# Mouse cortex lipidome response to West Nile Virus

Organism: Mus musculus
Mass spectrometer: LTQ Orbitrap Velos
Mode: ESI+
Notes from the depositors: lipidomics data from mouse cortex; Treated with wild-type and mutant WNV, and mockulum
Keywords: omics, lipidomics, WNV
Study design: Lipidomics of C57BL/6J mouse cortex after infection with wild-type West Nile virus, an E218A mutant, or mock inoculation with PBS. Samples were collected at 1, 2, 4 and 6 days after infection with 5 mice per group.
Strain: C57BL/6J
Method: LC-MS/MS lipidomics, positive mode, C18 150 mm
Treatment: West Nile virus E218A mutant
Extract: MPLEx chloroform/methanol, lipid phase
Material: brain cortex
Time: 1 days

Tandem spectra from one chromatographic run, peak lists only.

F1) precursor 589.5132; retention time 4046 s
strong (>30%): 589.5077
medium (5-30%): 324.3506 571.5579
weak (<5%): 247.2562 325.2505 389.4388 481.3866 515.5320 532.9711 572.5345

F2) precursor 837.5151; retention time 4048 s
strong (>30%): 652.7101
medium (5-30%): 345.2143 425.1044 493.4719 621.7007 652.0435 732.4156 739.8591 750.4633 819.7302

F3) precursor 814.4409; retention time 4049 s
strong (>30%): 184.0728 673.5146 814.4448
medium (5-30%): 120.9657 164.0080 207.9970 651.5300
weak (<5%): 338.4211 509.3677 580.4163

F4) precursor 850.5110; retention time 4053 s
strong (>30%): 576.9333 577.6084 609.6627 752.6757 789.8624 807.7915 812.9772
medium (5-30%): 822.0352 832.1772 832.8152

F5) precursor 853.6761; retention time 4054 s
strong (>30%): 449.4482 487.0902 578.3270 686.0669 739.9420 773.7227 779.9651 794.8322 817.9470 835.9650

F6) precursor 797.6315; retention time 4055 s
strong (>30%): 197.0802 198.0835 797.6317
medium (5-30%): 199.0852
weak (<5%): 95.0852 109.1009 123.1165 149.1322 766.6124

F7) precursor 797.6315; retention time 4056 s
strong (>30%): 197.1221 715.7356 765.7214
medium (5-30%): 198.1243 237.1240 600.6310 601.6260 617.6699 647.6942 779.8831

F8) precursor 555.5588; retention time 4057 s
strong (>30%): 391.4318 401.2866 479.3752 483.5134 537.4209
medium (5-30%): 341.2915 345.2996 513.9437 538.2961 551.9553

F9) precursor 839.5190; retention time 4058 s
strong (>30%): 396.3578 405.3598 445.1931 598.7960 659.7439 755.0010 769.8165 796.8715 821.8594
medium (5-30%): 672.0087

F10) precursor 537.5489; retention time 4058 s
strong (>30%): 447.4808 465.4005 481.3482 482.5491
medium (5-30%): 136.1492 255.1352 311.2725 457.4815 462.5577 520.6230

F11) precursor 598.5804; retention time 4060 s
strong (>30%): 313.3040
medium (5-30%): 161.1961 216.1806 219.2223 257.2816 447.4354 525.6226 529.5647 582.6265
weak (<5%): 502.2440

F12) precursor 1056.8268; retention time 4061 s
strong (>30%): 429.2868 430.1561 792.7017 997.8741 1039.2236
medium (5-30%): 747.7666 766.6089 873.9279 957.0369 1020.9023

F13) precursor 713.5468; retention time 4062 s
strong (>30%): 197.0023 439.4209 440.3709 695.6384 696.6505
medium (5-30%): 411.3204 412.3994 496.4984 552.6024 681.5000

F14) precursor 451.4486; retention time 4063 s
strong (>30%): 397.4191
medium (5-30%): 359.4069 377.4095 398.4443
weak (<5%): 195.1218 311.0599

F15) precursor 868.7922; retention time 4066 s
strong (>30%): 208.1148 500.4124 556.5071 577.5204 602.8851 698.4373 809.7155 825.9353 841.5132 852.7734

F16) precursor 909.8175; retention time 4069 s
strong (>30%): 649.4955 850.7421 881.8651 891.0353 892.0642
medium (5-30%): 457.5005 459.5225 467.6778 627.5815 657.5338

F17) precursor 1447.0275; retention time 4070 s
strong (>30%): 548.4281 575.5237 871.6891 900.4012 1428.2738
medium (5-30%): 812.6060 869.6852 872.5532 899.7191 1165.9523

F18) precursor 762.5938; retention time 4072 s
strong (>30%): 184.0050
medium (5-30%): 185.0506 743.9312
weak (<5%): 186.0564 621.6193

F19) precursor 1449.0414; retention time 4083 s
strong (>30%): 577.5410 823.5691 850.5420 871.6666 872.6477 873.5289 874.5968 899.5833 1430.3331
medium (5-30%): 844.6456

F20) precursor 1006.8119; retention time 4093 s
strong (>30%): 588.7655 616.8536 634.6107 673.5181 951.6702 970.0516 987.3677 988.0719 989.0669
medium (5-30%): 726.8605

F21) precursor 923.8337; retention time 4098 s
strong (>30%): 583.4862 627.7147 649.6091 906.1135
medium (5-30%): 274.2547 640.3287 650.8679 727.6261 778.6721 906.9950

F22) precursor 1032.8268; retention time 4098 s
strong (>30%): 616.6008 632.6722 972.8704
medium (5-30%): 588.6777 606.7755 614.7905 620.6534 962.5936 995.9111 1014.0083

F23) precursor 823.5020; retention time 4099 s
strong (>30%): 449.9327 613.6143 623.7130 643.6205 645.7054 662.0930 725.6149 751.9955 805.7853 806.6610

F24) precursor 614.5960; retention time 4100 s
strong (>30%): 206.0724 531.4505 597.4967
medium (5-30%): 170.0957 207.0757 475.5049 530.4470
weak (<5%): 171.0987 264.2685 409.4540

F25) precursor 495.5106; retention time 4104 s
strong (>30%): 299.2584 313.3650 327.3790 341.3408 355.4067 369.3684 383.4499 397.4214 425.4149 439.3593

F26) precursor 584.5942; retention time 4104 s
strong (>30%): 584.5873
medium (5-30%): 320.1953 397.4538 470.2219 524.6365 539.4889 548.6542 566.6711 567.5764 572.2032

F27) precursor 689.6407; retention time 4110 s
strong (>30%): 265.2082 425.3962 670.7443 671.7530
medium (5-30%): 247.2511 292.3105 321.3091 333.3808 615.6158 672.6954

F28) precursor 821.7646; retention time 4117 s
strong (>30%): 184.0728 785.6996
medium (5-30%): 227.2520 439.4083 530.9452 601.3552 629.3938 633.8075 700.8003 752.2698

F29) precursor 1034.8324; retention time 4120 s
strong (>30%): 401.2780 616.6598 634.6445
medium (5-30%): 383.3314 588.4465 602.7397 618.6531 769.8583 850.8866 1016.9631

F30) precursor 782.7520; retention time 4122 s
strong (>30%): 602.5876 620.6465 723.5090
medium (5-30%): 184.1058 599.5476 604.7023 719.7230 724.5670 737.8364 764.8292
